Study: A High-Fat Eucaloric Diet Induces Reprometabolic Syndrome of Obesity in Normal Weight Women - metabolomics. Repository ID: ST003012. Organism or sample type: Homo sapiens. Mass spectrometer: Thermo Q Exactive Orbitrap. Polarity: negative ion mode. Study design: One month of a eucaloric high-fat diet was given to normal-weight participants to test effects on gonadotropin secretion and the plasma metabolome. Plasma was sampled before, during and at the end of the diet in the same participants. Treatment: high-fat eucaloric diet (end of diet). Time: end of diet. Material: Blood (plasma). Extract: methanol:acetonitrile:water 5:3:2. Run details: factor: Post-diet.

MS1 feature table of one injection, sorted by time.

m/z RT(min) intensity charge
71.012 3.79 2.1e5 -
387.115 3.79 1.9e5 -
194.988 3.79 1.8e5 -
342.000 3.79 1.8e5 -
461.965 3.79 1.4e5 -
330.964 3.79 1.3e5 -
98.938 3.79 1.3e5 -
856.512 3.79 1.2e5 1
411.983 3.79 1.1e5 -
636.351 3.79 1.1e5 -
634.335 3.79 1.1e5 -
102.955 3.79 1.0e5 -
159.040 3.79 9.2e4 -
137.023 3.79 8.9e4 -
341.109 3.79 8.6e4 -
480.310 3.79 8.1e4 -
102.931 3.79 6.8e4 -
130.050 3.79 5.8e4 -
538.315 3.79 5.0e4 -
437.268 3.79 5.0e4 -
648.350 3.79 4.7e4 -
656.319 3.79 4.3e4 -
806.498 3.79 4.2e4 -
652.384 3.79 4.1e4 -
242.176 3.79 3.5e4 -
810.530 3.80 2.2e5 1
786.530 3.80 2.2e5 1
517.245 3.80 1.9e5 -
478.294 3.80 1.3e5 1
476.279 3.80 1.2e5 -
92.727 3.80 1.0e5 -
117.054 3.80 6.4e4 -
368.985 3.80 6.4e4 -
666.400 3.80 5.8e4 -
369.983 3.80 5.6e4 -
241.144 3.80 5.3e4 -
401.130 3.80 4.9e4 -
203.082 3.80 4.9e4 -
276.992 3.80 4.8e4 -
171.047 3.80 4.7e4 -
131.070 3.80 4.7e4 -
92.839 3.80 4.6e4 -
221.082 3.80 3.8e4 -
84.989 3.80 3.1e4 -
172.997 3.81 2.4e5 -
155.990 3.81 2.1e5 -
106.043 3.81 7.9e4 -
650.366 3.81 6.4e4 -
170.006 3.81 5.6e4 -
171.019 3.81 4.6e4 -
528.311 3.81 4.3e4 -
189.016 3.81 4.2e4 -
99.007 3.81 4.1e4 -
138.019 3.81 3.7e4 -
139.014 3.81 2.9e4 -
348.998 3.81 1.7e5 -
209.004 3.81 7.2e4 -
157.086 3.81 6.7e4 -
138.970 3.81 4.4e4 -
156.990 3.82 2.8e5 -
142.974 3.82 1.9e5 -
115.002 3.82 7.4e4 -
171.102 3.82 7.1e4 -
142.928 3.82 6.6e4 -
138.055 3.82 5.9e4 -
638.277 3.82 5.3e4 -
760.513 3.82 4.4e4 -
189.058 3.82 4.2e4 -
164.071 3.82 3.5e4 -
272.883 3.82 2.7e5 -
761.582 3.82 1.8e5 1
578.347 3.82 1.8e5 -
129.054 3.82 1.7e5 -
156.944 3.82 1.2e5 -
519.261 3.82 7.6e4 -
351.998 3.82 7.0e4 -
506.325 3.82 6.7e4 -
273.883 3.82 6.3e4 -
640.294 3.82 5.4e4 -
208.934 3.82 5.1e4 -
182.950 3.82 5.0e4 -
146.024 3.82 4.9e4 -
552.331 3.82 4.7e4 -
297.153 3.82 4.6e4 -
114.948 3.82 4.6e4 -
223.020 3.82 4.5e4 -
176.894 3.82 4.4e4 -
192.911 3.83 1.9e5 -
122.032 3.83 9.1e4 -
103.039 3.83 7.6e4 -
198.931 3.83 7.1e4 -
299.045 3.83 4.2e4 -
160.024 3.83 3.8e4 -
240.945 3.83 2.7e4 -
177.967 3.83 2.8e5 -
187.097 3.83 2.0e5 -
299.099 3.83 1.9e5 -
165.018 3.83 1.2e5 -
145.032 3.83 8.7e4 -
241.092 3.83 8.3e4 -
114.055 3.83 6.3e4 -
187.119 3.83 5.6e4 -
278.964 3.83 5.0e4 -
217.046 3.83 4.7e4 -
113.023 3.83 4.5e4 -
239.078 3.84 3.6e5 -
500.279 3.84 3.4e5 1
271.941 3.84 1.9e5 -
145.061 3.84 9.9e4 -
88.039 3.84 8.2e4 -
213.085 3.84 5.7e4 -
210.900 3.84 4.2e4 -
201.113 3.84 3.9e4 -
221.082 3.84 3.6e4 -
168.042 3.84 3.6e4 -
288.948 3.84 3.5e4 -
215.009 3.85 8.9e4 -
142.943 3.85 5.4e4 -
344.006 3.85 1.2e5 -
622.335 3.85 4.6e4 -
236.977 3.85 4.4e4 -
316.890 3.85 3.1e4 -
171.077 3.86 4.2e4 -
142.040 3.86 1.7e5 -
81.044 3.86 1.7e5 -
201.135 3.86 8.5e4 -
203.030 3.86 5.0e4 -
112.936 3.86 4.6e4 -
134.054 3.86 4.5e4 -
279.233 3.86 3.6e4 -
131.081 3.87 3.0e5 -
375.294 3.87 2.7e5 -
281.249 3.87 1.9e5 -
297.244 3.87 7.5e4 -
365.219 3.87 6.3e4 -
160.070 3.87 4.5e4 -
530.302 3.87 4.1e4 -
187.073 3.87 3.8e4 -
103.002 3.87 1.4e5 -
116.070 3.87 6.9e4 -
325.912 3.87 6.0e4 -
289.897 3.87 5.7e4 -
227.201 3.87 5.4e4 -
351.203 3.87 3.8e4 -
116.924 3.88 2.6e5 -
612.261 3.88 1.1e5 1
233.867 3.88 9.4e4 -
608.319 3.88 6.6e4 -
229.084 3.88 4.3e4 -
123.038 3.88 4.3e4 -
164.065 3.88 4.2e4 -
172.070 3.88 4.0e4 -
284.268 3.88 3.6e4 -
254.997 3.88 3.4e4 -
253.217 3.88 3.4e4 -
187.081 3.88 3.3e4 -
236.971 3.89 3.4e5 -
221.958 3.89 3.1e5 -
257.925 3.89 3.0e5 -
100.003 3.89 1.7e5 -
176.970 3.89 1.3e5 -
174.933 3.89 1.1e5 -
232.869 3.89 1.1e5 -
219.851 3.89 8.6e4 -
211.919 3.89 7.2e4 -
130.964 3.89 7.0e4 -
376.297 3.89 6.5e4 -
235.979 3.89 5.8e4 -
174.863 3.89 5.7e4 -
238.969 3.89 5.1e4 -
290.894 3.89 4.9e4 -
126.055 3.89 4.3e4 -
119.932 3.89 3.8e4 -
311.897 3.89 3.7e4 -
112.003 3.89 3.1e4 -
213.935 3.89 3.1e4 -
241.217 3.89 3.0e4 -
207.942 3.89 1.7e5 -
163.952 3.89 1.7e5 -
228.064 3.89 8.2e4 -
104.034 3.89 7.1e4 -
136.990 3.89 6.4e4 -
242.080 3.89 5.7e4 -
168.042 3.89 5.2e4 -
243.100 3.89 4.7e4 -
205.966 3.89 4.6e4 -
270.943 3.89 4.6e4 -
211.073 3.89 4.5e4 -
158.054 3.89 4.1e4 -
171.498 3.89 4.0e4 -
227.105 3.89 4.0e4 -
215.093 3.89 3.9e4 -
151.070 3.89 3.8e4 -
77.013 3.89 3.7e4 -
113.071 3.89 3.7e4 -
290.964 3.89 3.3e4 -
130.086 3.90 9.4e4 -
203.023 3.90 9.2e4 -
116.948 3.90 8.8e4 -
126.066 3.90 5.5e4 -
149.082 3.90 4.8e4 -
162.930 3.90 3.3e4 -
237.993 3.90 2.8e4 -
210.931 3.91 4.7e4 -
162.019 3.91 3.1e4 -
276.874 3.92 1.0e5 -
274.879 3.92 9.2e4 -
312.898 3.92 4.2e4 -
178.965 3.92 4.2e4 -
240.982 3.92 3.9e4 -
299.045 3.92 3.9e4 -
207.105 3.92 3.1e4 -
236.916 3.92 2.9e4 -
118.923 3.92 2.9e5 -
176.949 3.92 1.8e5 -
222.955 3.92 1.7e5 -
234.920 3.92 1.6e5 -
98.971 3.92 8.6e4 -
240.945 3.92 5.2e4 -
352.857 3.92 4.2e4 -
144.976 3.92 4.1e4 -
300.912 3.92 4.0e4 -
199.897 3.92 3.9e4 -
170.071 3.92 3.8e4 -
239.105 3.92 3.8e4 -
278.930 3.92 3.4e4 -
292.946 3.93 5.8e4 -
164.071 3.93 3.7e4 -
102.932 3.93 3.6e4 -
129.018 3.93 2.7e4 -
72.992 3.94 2.2e5 -
292.891 3.94 5.4e4 -
208.934 3.94 3.7e4 -
189.007 3.94 9.5e4 -
193.926 3.94 6.8e4 -
84.989 3.94 4.7e4 -
233.924 3.94 3.9e4 -
119.961 3.94 2.8e4 -
148.087 3.94 2.3e4 -
192.928 3.95 6.8e4 -
125.071 3.95 5.7e4 -
148.918 3.95 4.6e4 -
130.956 3.95 4.5e4 -
90.932 3.95 3.4e4 -
123.901 3.95 3.2e4 -
234.865 3.95 2.4e4 -
116.924 3.96 1.7e5 -
116.936 3.96 2.8e4 -
77.013 3.96 2.4e4 -
217.003 3.96 2.4e5 -
208.939 3.96 9.6e4 -
194.923 3.96 3.2e4 -
255.100 3.96 3.0e4 -
206.944 3.97 2.3e5 -
161.913 3.97 1.4e5 -
129.003 3.97 3.1e4 -
246.886 3.97 2.4e4 -
160.938 3.98 3.0e5 -
162.933 3.98 1.5e5 -
146.922 3.98 1.2e5 -
132.029 3.98 8.0e4 -
117.066 3.98 6.6e4 -
102.932 3.98 4.1e4 -
164.933 3.98 2.9e4 -
278.930 3.98 2.6e4 -
196.885 3.99 2.0e5 -
275.881 3.99 1.2e5 -
310.902 3.99 7.2e4 -
199.919 3.99 6.3e4 -
218.104 3.99 4.0e4 -
199.883 3.99 4.0e4 -
242.105 3.99 3.2e4 -
190.949 3.99 2.7e4 -
191.947 3.99 2.5e4 -
243.909 3.99 3.1e5 -
149.936 3.99 9.5e4 -
98.954 3.99 8.5e4 -
188.949 3.99 4.1e4 -
171.077 3.99 2.8e4 -
164.934 4.00 4.0e4 -
153.913 4.00 3.8e4 -
116.914 4.00 3.5e4 -
212.901 4.00 3.1e4 -
316.890 4.01 6.5e4 -
196.910 4.01 4.1e4 -
241.933 4.02 3.4e4 -
116.940 4.02 3.1e4 -
90.026 4.02 5.6e4 -
197.083 4.02 3.3e4 -
199.073 4.02 3.1e4 -
203.067 4.03 3.0e4 -
218.852 4.04 1.2e5 -
186.067 4.04 2.5e4 -
200.858 4.05 1.8e5 -
197.903 4.05 1.0e5 -
154.974 4.05 8.5e4 -
244.924 4.05 5.5e4 -
147.920 4.05 5.1e4 -
230.909 4.05 4.9e4 -
113.071 4.05 4.2e4 -
108.038 4.05 4.1e4 -
114.935 4.05 4.0e4 -
171.077 4.05 3.5e4 -
182.961 4.05 3.3e4 -
195.088 4.05 3.0e4 -
244.084 4.05 2.9e4 -
117.003 4.05 2.7e4 -
123.901 4.05 2.7e4 -
214.859 4.05 1.9e5 -
132.899 4.05 1.1e5 -
137.891 4.05 8.8e4 -
199.850 4.05 4.7e4 -
234.820 4.05 3.6e4 -
132.039 4.05 2.8e4 -
84.989 4.06 3.7e4 -
258.923 4.06 3.1e4 -
217.854 4.06 3.8e5 -
215.914 4.06 2.9e4 -
342.799 4.07 7.5e4 -
292.837 4.07 1.3e5 -
339.796 4.07 9.6e4 -
276.879 4.08 4.6e4 -
171.138 4.08 4.5e4 -
201.858 4.08 3.7e4 -
228.089 4.09 6.9e4 -
185.046 4.09 3.5e4 -
170.046 4.09 3.4e4 -
186.067 4.09 3.1e4 -
246.099 4.09 3.0e4 -
133.040 4.09 1.8e5 -
316.779 4.09 1.7e5 1
187.062 4.09 1.5e5 -
117.019 4.09 6.5e4 -
242.911 4.09 5.1e4 -
178.073 4.09 4.1e4 -
149.071 4.09 3.9e4 -
299.776 4.09 3.5e4 -
246.887 4.09 3.3e4 -
143.915 4.09 2.8e4 -
224.094 4.09 2.6e4 -
135.894 4.10 2.8e5 -
132.922 4.10 2.6e5 -
285.990 4.10 1.5e5 -
337.797 4.10 1.3e5 -
196.894 4.10 9.5e4 -
192.077 4.10 7.4e4 -
168.077 4.10 6.8e4 -
256.927 4.10 6.2e4 -
172.051 4.10 5.8e4 -
167.056 4.10 5.5e4 -
288.899 4.10 5.4e4 -
149.054 4.10 5.3e4 -
163.050 4.10 5.1e4 -
176.057 4.10 4.7e4 -
220.084 4.10 4.3e4 -
96.044 4.10 4.0e4 -
231.089 4.10 3.8e4 -
213.078 4.10 3.4e4 -
293.892 4.10 3.3e4 -
164.065 4.10 3.2e4 -
240.089 4.10 3.0e4 -
188.082 4.10 3.0e4 -
152.915 4.10 3.0e4 -
163.070 4.10 2.9e4 -
244.907 4.10 2.7e4 -
181.051 4.10 2.3e4 -
341.796 4.10 3.2e4 -
199.073 4.10 2.6e4 -
274.884 4.11 8.0e4 -
145.040 4.11 3.1e4 -
211.073 4.11 2.8e4 -
232.084 4.12 4.8e4 -
165.066 4.12 3.7e4 -
179.093 4.12 3.7e4 -
218.104 4.12 2.5e4 -
119.024 4.12 2.0e5 -
94.028 4.12 1.2e5 -
112.039 4.12 1.1e5 -
112.050 4.12 1.0e5 -
174.066 4.12 9.0e4 -
176.046 4.12 7.6e4 -
203.057 4.12 5.9e4 -
210.921 4.12 5.8e4 -
190.062 4.12 5.6e4 -
200.057 4.12 5.4e4 -
217.073 4.12 5.2e4 -
208.072 4.12 4.5e4 -
215.093 4.12 3.9e4 -
140.045 4.13 2.9e5 -
88.987 4.13 2.0e5 -
166.061 4.13 1.8e5 -
98.035 4.13 1.8e5 -
154.061 4.13 1.7e5 -
111.055 4.13 1.4e5 -
179.057 4.13 1.2e5 -
199.062 4.13 6.5e4 -
147.055 4.13 6.2e4 -
94.003 4.13 5.9e4 -
158.035 4.13 5.8e4 -
108.044 4.13 5.8e4 -
